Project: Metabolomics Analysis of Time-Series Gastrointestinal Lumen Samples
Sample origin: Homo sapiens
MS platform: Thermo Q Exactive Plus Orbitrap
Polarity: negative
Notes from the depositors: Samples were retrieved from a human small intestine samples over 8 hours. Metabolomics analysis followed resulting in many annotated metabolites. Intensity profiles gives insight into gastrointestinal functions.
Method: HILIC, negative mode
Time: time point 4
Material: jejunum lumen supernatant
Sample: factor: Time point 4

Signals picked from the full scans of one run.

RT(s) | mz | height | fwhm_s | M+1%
302 | 555.298 | 1.9e5 | 2 | 35
302 | 174.011 | 8.5e4 | 13 | -
302 | 112.986 | 4.0e5 | 10 | -
302 | 531.298 | 2.1e5 | 4 | 29
302 | 140.984 | 9.5e4 | 2 | -
303 | 169.832 | 1.0e5 | 6 | -
303 | 281.087 | 9.3e4 | 4 | 10
303 | 115.919 | 3.0e5 | 1 | -
303 | 85.028 | 2.4e5 | 11 | -
303 | 292.030 | 1.5e5 | 18 | -
303 | 257.066 | 1.2e5 | 4 | -
303 | 236.004 | 8.4e4 | 11 | -
303 | 281.050 | 2.8e5 | 17 | -
303 | 71.012 | 2.4e5 | 3 | -
303 | 115.019 | 2.1e5 | 5 | -
303 | 145.013 | 1.3e5 | 22 | 5
304 | 268.638 | 1.3e5 | 3 | 36
304 | 538.283 | 1.2e5 | 3 | 37
304 | 347.024 | 1.1e5 | 7 | -
304 | 294.618 | 3.8e5 | 2 | 25
304 | 165.018 | 1.4e5 | 10 | -
304 | 590.245 | 9.8e4 | 2 | -
305 | 134.863 | 5.1e5 | 9 | -
305 | 136.861 | 2.2e5 | 9 | -
305 | 181.070 | 8.4e4 | 6 | -
305 | 100.002 | 2.3e5 | 3 | -
305 | 301.626 | 2.2e5 | 3 | 39
305 | 115.919 | 2.5e5 | 4 | -
305 | 263.040 | 1.3e5 | 10 | 15
306 | 333.093 | 2.4e5 | 3 | 14
306 | 111.018 | 1.2e5 | 3 | -
306 | 306.057 | 1.2e5 | 4 | 8
306 | 305.011 | 1.2e5 | 18 | -
306 | 139.005 | 1.1e5 | 3 | -
306 | 121.028 | 9.7e4 | 12 | -
306 | 208.060 | 5.2e5 | 4 | 15
306 | 323.621 | 3.7e5 | 2 | 32
306 | 536.267 | 1.2e5 | 3 | 28
306 | 258.097 | 1.2e5 | 4 | 8
306 | 555.298 | 1.2e5 | 2 | 37
306 | 258.024 | 8.6e4 | 9 | -
307 | 276.035 | 1.4e5 | 18 | -
307 | 101.023 | 1.2e5 | 11 | -
307 | 224.055 | 8.6e4 | 4 | -
307 | 331.102 | 1.9e5 | 4 | 17
307 | 117.018 | 3.0e5 | 2 | -
308 | 100.002 | 2.0e5 | 2 | -
308 | 510.753 | 8.8e4 | 3 | -
308 | 65.013 | 2.0e5 | 13 | -
309 | 224.061 | 1.1e5 | 2 | -
309 | 638.317 | 1.1e5 | 4 | 44
310 | 161.008 | 5.3e5 | 4 | 6
310 | 71.012 | 3.9e5 | 5 | -
310 | 111.007 | 3.3e5 | 1 | -
310 | 115.919 | 2.1e5 | 3 | -
310 | 504.332 | 1.1e5 | 5 | 32
310 | 100.932 | 6.3e5 | 4 | -
310 | 379.014 | 6.2e5 | 3 | 13
310 | 100.002 | 1.6e5 | 2 | -
310 | 288.928 | 1.4e5 | 4 | 15
310 | 381.030 | 1.1e5 | 5 | 14
310 | 329.931 | 8.5e4 | 4 | 10
310 | 99.007 | 6.4e5 | 2 | -
311 | 132.866 | 6.6e5 | 3 | -
312 | 446.290 | 3.1e5 | 6 | 26
312 | 115.019 | 2.0e5 | 4 | -
312 | 117.018 | 6.2e5 | 2 | -
312 | 99.007 | 6.7e5 | 2 | -
312 | 323.621 | 2.4e5 | 2 | -
312 | 361.113 | 9.0e4 | 3 | 18
313 | 111.007 | 4.0e5 | 9 | -
313 | 115.919 | 2.2e5 | 4 | -
313 | 160.934 | 9.3e4 | 24 | -
314 | 61.987 | 2.7e5 | 7 | -
314 | 100.002 | 1.6e5 | 3 | -
314 | 236.055 | 1.1e5 | 12 | -
314 | 115.019 | 2.0e5 | 4 | -
314 | 129.018 | 5.0e5 | 7 | -
314 | 85.028 | 1.7e5 | 3 | -
314 | 71.012 | 1.9e5 | 4 | -
315 | 142.997 | 6.3e5 | 7 | -
315 | 184.060 | 3.4e5 | 7 | 12
315 | 639.409 | 8.9e4 | 2 | 41
315 | 376.087 | 8.4e4 | 5 | -
315 | 115.919 | 2.2e5 | 9 | -
315 | 353.035 | 9.1e4 | 19 | -
315 | 112.984 | 3.6e5 | 4 | -
315 | 524.267 | 2.3e5 | 2 | 34
315 | 85.028 | 1.8e5 | 2 | -
315 | 140.984 | 8.7e4 | 13 | -
317 | 224.061 | 3.5e5 | 4 | 22
318 | 162.837 | 2.6e5 | 3 | -
318 | 160.840 | 2.4e5 | 4 | -
318 | 254.622 | 2.0e5 | 3 | 35
318 | 171.830 | 1.6e5 | 4 | -
319 | 512.769 | 3.3e5 | 2 | 14
319 | 167.835 | 2.5e5 | 3 | -
319 | 128.067 | 1.5e5 | 3 | -
319 | 515.267 | 1.5e5 | 3 | 21
319 | 164.835 | 9.5e4 | 3 | -
